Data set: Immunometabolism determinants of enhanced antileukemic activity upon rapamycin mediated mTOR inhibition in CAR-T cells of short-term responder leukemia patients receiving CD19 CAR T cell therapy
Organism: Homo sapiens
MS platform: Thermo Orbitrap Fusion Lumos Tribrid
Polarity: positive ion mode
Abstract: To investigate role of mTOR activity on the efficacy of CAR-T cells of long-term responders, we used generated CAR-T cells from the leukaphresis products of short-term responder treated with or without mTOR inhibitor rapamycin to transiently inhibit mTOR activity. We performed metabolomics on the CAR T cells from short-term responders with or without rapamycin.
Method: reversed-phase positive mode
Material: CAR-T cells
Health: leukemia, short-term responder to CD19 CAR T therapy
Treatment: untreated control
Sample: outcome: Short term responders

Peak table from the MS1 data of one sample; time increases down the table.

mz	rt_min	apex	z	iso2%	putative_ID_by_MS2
299.0441	1.12	1.6e7	1	-
232.8968	1.12	1.6e7	-	-
277.0619	1.12	1.4e7	-	-
284.9102	1.12	7.4e6	-	-
426.8508	1.12	7.2e6	-	-
312.8582	1.12	6.5e6	-	-
480.8406	1.12	6.3e6	-	-
234.8941	1.12	5.4e6	-	-
219.0830	1.12	4.7e6	-	-
426.8304	1.12	4.3e6	-	-
543.1505	1.12	2.4e6	-	-
206.8939	1.13	1.2e7	-	-
175.1190	1.13	1.1e7	-	-
208.8909	1.13	7.7e6	-	-
180.9040	1.13	5.9e6	-	-
280.0920	1.13	5.7e6	-	-
302.8294	1.13	3.9e6	-	-
244.8706	1.13	3.7e6	-	-
343.0252	1.13	3.1e6	-	-
206.0552	1.13	2.4e6	-	-
164.9300	1.14	3.9e7	-	-
256.8208	1.14	1.8e7	-	-
254.8238	1.14	1.5e7	-	-
222.8888	1.14	1.2e7	-	-
280.8472	1.14	1.1e7	-	-
341.0284	1.14	8.1e6	-	-
196.8651	1.14	7.0e6	-	-
340.8028	1.14	6.9e6	-	-
403.0287	1.14	6.8e6	-	-
338.8058	1.14	6.6e6	-	-
282.8444	1.14	6.5e6	-	-
398.7615	1.14	6.3e6	-	-
198.8622	1.14	6.3e6	-	-
456.7202	1.14	6.1e6	-	-
398.9871	1.14	5.7e6	-	-
396.7643	1.14	4.2e6	-	-
454.7229	1.14	4.1e6	-	-
456.9457	1.14	4.1e6	-	-
460.9874	1.14	4.0e6	-	-
400.9841	1.14	4.0e6	-	-
458.9427	1.14	4.0e6	-	-
224.8858	1.14	3.6e6	-	-
138.9064	1.14	2.9e6	-	-
518.9457	1.14	2.5e6	-	-
296.8213	1.14	2.4e6	-	-
238.8627	1.14	2.4e6	-	-
377.0050	1.14	2.3e6	-	-
354.7795	1.14	2.2e6	-	-
239.1061	1.15	7.7e7	1	5	4-(2-Hydroxyethyl)-1-piperazineethanesulfonic acid, C8H18N2O4S [M+H]+
142.9481	1.15	2.4e7	-	-
130.0498	1.15	3.8e6	1	-
147.0765	1.15	3.6e6	-	-
342.8473	1.15	3.6e6	-	-
320.8655	1.15	3.0e6	-	-
284.8889	1.15	2.8e6	-	-
184.0734	1.17	1.8e7	1	-	Phosphocholine, C5H14NO4P [M+H]+
477.2044	1.17	7.6e6	-	-
499.1865	1.17	4.3e6	-	-
120.9661	1.17	2.6e6	-	-
522.9872	1.17	2.3e6	-	-
258.1102	1.18	3.9e7	1	1
104.1070	1.18	1.1e7	1	-
192.0243	1.18	2.6e6	-	-
148.0604	1.19	9.1e6	1	-	glutamic acid, C5H9NO4 [M+H]+
162.1124	1.19	8.5e6	1	-	C7H16NO3+
170.0423	1.19	3.0e6	-	-
203.0526	1.20	1.7e7	1	1
323.0114	1.20	2.3e6	-	-
262.9069	1.21	9.6e6	-	-
382.8655	1.21	5.0e6	-	-
118.0862	1.21	1.3e7	1	-
132.0767	1.24	1.0e7	1	-	Creatine, C4H9N3O2 [M+H]+
427.0950	1.28	3.7e6	1	10
116.0706	1.29	2.1e7	1	-
158.9613	1.45	3.6e6	-	-
278.1234	1.49	2.5e6	1	-	C11H20NO7+
126.1364	1.57	3.9e8	1	1
127.1394	1.57	2.2e7	1	1
125.1305	1.57	7.3e6	-	-
148.1184	1.57	6.5e6	1	-
139.0501	1.57	6.5e6	1	-	Urocanic acid, C6H6N2O2 [M+H]+
118.0862	1.58	7.0e6	1	-
113.9637	1.61	3.6e6	-	-
158.9613	1.62	4.4e6	-	-
325.0432	1.63	5.6e6	1	2
347.0252	1.63	3.5e6	1	-
136.0617	1.63	2.7e6	1	-
348.0703	1.64	1.2e8	1	2
370.0522	1.64	9.0e6	1	2
192.1595	1.66	6.2e6	1	-	Triisopropanolamine, C9H21NO3 [M+H]+
133.0317	1.67	2.5e6	1	-	C5H9O2S+
288.1894	1.68	1.0e8	1	2
270.1787	1.68	6.7e7	1	1
308.0912	1.68	1.3e7	1	4
310.1714	1.68	5.5e6	1	-
204.1230	1.68	5.2e6	1	-	C9H18NO4+
252.1682	1.68	2.9e6	1	-
280.1390	1.68	2.7e6	1	-
102.1277	1.68	2.5e6	1	-
123.0553	1.69	1.5e7	1	-	Nicotinamide, C6H6N2O [M+H]+
150.0583	1.69	1.3e7	1	5	Methionine, C5H11NO2S [M+H]+
170.0812	1.69	4.8e6	1	-	pyridoxine, C8H11NO3 [M+H]+
133.0318	1.69	3.7e6	1	5	C5H9O2S+
224.1734	1.69	3.2e6	1	-
137.0458	1.70	7.5e6	1	-
364.0652	1.70	5.7e6	1	-
233.9823	1.70	3.2e6	1	-
113.9637	1.71	2.8e6	-	-
219.0414	1.78	4.7e7	1	2
214.0860	1.78	1.5e7	1	2
241.0234	1.78	2.6e6	-	-
197.0594	1.78	2.4e6	1	-
446.0228	1.79	4.2e6	-	-
415.0935	1.79	3.1e6	1	4
295.9765	1.80	2.9e6	-	-
202.1801	1.80	2.9e6	1	-	4-Hydroxy-1-(2-hydroxyethyl)-2,2,6,6-tetramethylpiperidine, C11H23NO2 [M+H]+
215.0162	1.80	2.4e6	1	-
447.0298	1.80	2.4e6	1	16
292.0054	1.81	3.6e6	1	-
141.9586	1.84	1.2e7	1	-
113.9636	1.84	5.9e6	-	-
158.9613	1.86	3.3e6	-	-
158.9613	1.95	4.6e6	-	-
152.0318	1.97	2.5e6	1	-
268.2456	1.97	2.5e6	-	-
130.0499	1.99	3.5e7	1	1
152.0318	2.00	2.7e6	1	-
158.9613	2.01	5.5e6	-	-
182.0813	2.03	1.7e7	1	1	Tyrosine, C9H11NO3 [M+H]+
136.0757	2.03	4.3e6	1	-	C8H10NO+
165.0546	2.03	4.1e6	1	-
308.0820	2.07	3.5e6	2	-
307.0835	2.08	4.3e7	2	-
613.1591	2.08	5.9e6	1	10
113.9637	2.14	4.3e6	1	-
283.0577	2.21	3.5e6	1	2
420.0739	2.21	3.5e6	1	3
307.0381	2.21	3.3e6	1	8
316.0328	2.21	2.5e6	1	-
299.0302	2.22	5.4e6	1	7
222.9839	2.22	3.2e6	-	-
218.0049	2.22	2.3e6	1	12
113.9637	2.34	4.9e6	-	-
182.9852	2.35	3.5e6	1	-
132.1019	2.40	3.4e7	1	-
141.9586	2.51	1.1e7	1	3
158.9613	2.52	6.6e6	-	-
132.1019	2.63	3.5e7	1	-	C6H14NO2+
133.1052	2.63	2.3e6	1	-
158.9613	2.72	6.9e6	-	-
186.9563	2.74	2.6e6	-	-
158.9613	2.79	6.5e6	-	-
141.9586	2.83	7.8e6	-	-
158.9613	2.94	6.6e6	-	-
141.9586	3.01	5.4e6	1	-
113.9637	3.05	2.3e6	-	-
141.9586	3.12	4.9e6	-	-
158.9613	3.18	6.5e6	-	-
139.9822	3.34	5.3e6	-	-
158.9613	3.43	6.6e6	-	-
141.9586	3.52	4.8e6	-	-
141.9586	4.03	4.7e6	1	-
158.9613	4.18	6.0e6	-	-
141.9586	4.20	4.6e6	-	-
158.9613	4.70	4.7e6	-	-
158.9613	4.90	4.7e6	-	-
116.9662	4.90	2.5e6	-	-
135.9454	5.10	2.3e6	-	-
166.0867	5.20	1.3e7	-	-
104.0575	5.20	4.4e6	-	-
167.0810	5.22	4.0e6	-	-
121.0841	5.25	2.6e8	1	-
120.0809	5.25	8.6e6	-	-
132.0525	5.25	7.6e6	1	-
104.0575	5.25	7.3e6	1	-
167.0897	5.26	6.4e8	1	-
189.0716	5.26	8.4e6	1	-
166.0868	5.27	1.9e7	-	-
150.0631	5.28	5.0e6	-	-
167.0964	5.30	2.6e6	-	-
116.9662	5.30	2.3e6	-	-
139.9822	5.42	4.1e6	-	-
135.9453	5.42	2.4e6	-	-
141.9586	5.45	3.8e6	-	-
158.9613	5.61	4.3e6	-	-
141.9586	5.68	3.4e6	-	-
158.9613	5.81	4.1e6	-	-
141.9586	5.82	3.6e6	-	-
116.9662	5.89	2.8e6	-	-
158.9613	5.91	4.1e6	-	-
158.9613	6.27	4.1e6	-	-
139.9822	6.27	3.8e6	-	-
135.9454	6.27	2.7e6	-	-
158.9613	6.72	3.7e6	-	-
139.9822	6.73	3.8e6	-	-
141.9586	6.74	3.3e6	-	-
135.9454	6.77	2.6e6	-	-
141.9586	6.99	3.3e6	-	-
223.0638	7.05	5.2e6	-	-
371.1011	7.09	4.3e7	1	-
